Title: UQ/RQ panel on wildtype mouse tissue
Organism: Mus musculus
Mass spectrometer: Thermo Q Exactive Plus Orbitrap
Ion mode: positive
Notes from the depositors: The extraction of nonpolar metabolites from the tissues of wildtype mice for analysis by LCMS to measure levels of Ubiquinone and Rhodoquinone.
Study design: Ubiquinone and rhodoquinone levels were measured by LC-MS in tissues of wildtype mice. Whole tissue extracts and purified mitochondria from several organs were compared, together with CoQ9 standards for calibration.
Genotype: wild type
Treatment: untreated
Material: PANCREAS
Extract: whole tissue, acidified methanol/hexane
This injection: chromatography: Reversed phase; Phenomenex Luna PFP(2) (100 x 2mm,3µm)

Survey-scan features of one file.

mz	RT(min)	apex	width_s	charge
783.001	9.71	2.8e4	2	-
884.998	9.71	2.6e4	1	-
954.390	9.71	2.6e4	1	-
802.041	9.71	2.5e4	2	-
638.655	9.71	2.5e4	2	-
818.656	9.71	2.3e4	1	-
882.002	9.71	2.1e4	1	-
799.034	9.71	2.0e4	5	-
650.436	9.71	1.6e4	2	-
837.473	9.71	4.9e4	1	1
868.461	9.71	4.6e4	1	-
874.488	9.71	4.1e4	2	-
833.438	9.71	3.9e4	1	-
829.449	9.71	3.8e4	1	1
878.483	9.71	3.7e4	1	-
758.460	9.71	3.6e4	1	-
950.385	9.71	3.3e4	2	-
959.398	9.71	3.0e4	1	-
794.016	9.71	2.7e4	1	-
800.638	9.71	2.5e4	2	-
949.404	9.71	2.4e4	2	-
702.191	9.71	2.0e4	2	-
954.790	9.71	1.8e4	2	-
608.161	9.71	1.8e4	1	-
788.021	9.71	1.6e4	1	-
796.435	9.72	4.7e4	2	1
870.481	9.72	4.2e4	1	-
814.507	9.72	3.8e4	1	-
927.543	9.72	3.7e4	2	-
810.483	9.72	3.4e4	1	-
974.390	9.72	3.0e4	2	-
833.596	9.72	3.0e4	8	-
850.978	9.72	2.9e4	2	-
975.412	9.72	2.7e4	2	-
972.401	9.72	2.6e4	2	-
831.993	9.72	2.4e4	1	-
803.023	9.72	2.3e4	2	-
822.594	9.72	2.3e4	1	-
829.963	9.72	2.2e4	1	-
847.992	9.72	2.1e4	2	-
668.628	9.72	1.9e4	1	-
610.738	9.72	1.9e4	1	-
622.742	9.72	1.8e4	1	-
786.030	9.72	1.7e4	1	-
838.979	9.72	1.6e4	1	-
866.665	9.72	1.6e4	2	-
632.771	9.72	3.5e4	2	1
794.436	9.72	1.9e4	2	-
631.777	9.72	3.7e4	2	-
910.520	9.72	3.2e4	2	-
935.409	9.72	3.1e4	2	-
904.496	9.72	2.8e4	2	-
881.001	9.72	2.8e4	2	-
975.428	9.72	2.8e4	2	-
973.417	9.72	2.6e4	2	-
647.679	9.72	2.5e4	1	-
658.699	9.72	1.7e4	1	-
637.661	9.72	1.6e4	1	-
732.418	9.72	3.8e4	3	-
987.415	9.72	2.8e4	2	-
648.680	9.72	2.8e4	2	-
878.998	9.72	2.4e4	3	-
823.971	9.72	2.3e4	2	-
929.955	9.72	2.0e4	1	-
622.748	9.72	2.0e4	1	-
997.414	9.72	1.9e4	1	-
895.020	9.72	1.8e4	2	2
833.982	9.72	1.8e4	1	-
707.367	9.72	1.6e4	2	-
829.474	9.73	4.5e4	1	2
805.453	9.73	4.1e4	2	-
964.558	9.73	2.7e4	2	-
663.337	9.73	2.6e4	2	-
862.976	9.73	2.6e4	1	-
630.777	9.73	1.5e4	2	-
841.967	9.73	3.7e4	3	-
936.427	9.73	3.5e4	1	-
972.375	9.73	3.1e4	1	-
804.469	9.73	3.1e4	2	-
918.963	9.73	2.8e4	4	-
929.777	9.73	2.4e4	6	-
909.955	9.73	2.3e4	2	-
870.007	9.73	2.2e4	1	-
621.752	9.73	2.2e4	2	-
620.435	9.73	2.1e4	2	-
925.958	9.73	2.1e4	1	-
830.981	9.73	2.1e4	2	-
843.976	9.73	3.7e4	3	2
832.983	9.73	3.4e4	3	-
976.417	9.73	3.2e4	1	1
952.406	9.73	3.2e4	2	-
978.391	9.73	2.9e4	2	-
808.471	9.73	2.7e4	1	-
950.398	9.73	2.7e4	1	-
859.987	9.73	2.6e4	1	-
846.983	9.73	2.6e4	2	-
965.406	9.73	2.4e4	1	-
731.418	9.73	2.2e4	3	-
904.970	9.73	2.0e4	2	-
935.957	9.73	2.0e4	1	-
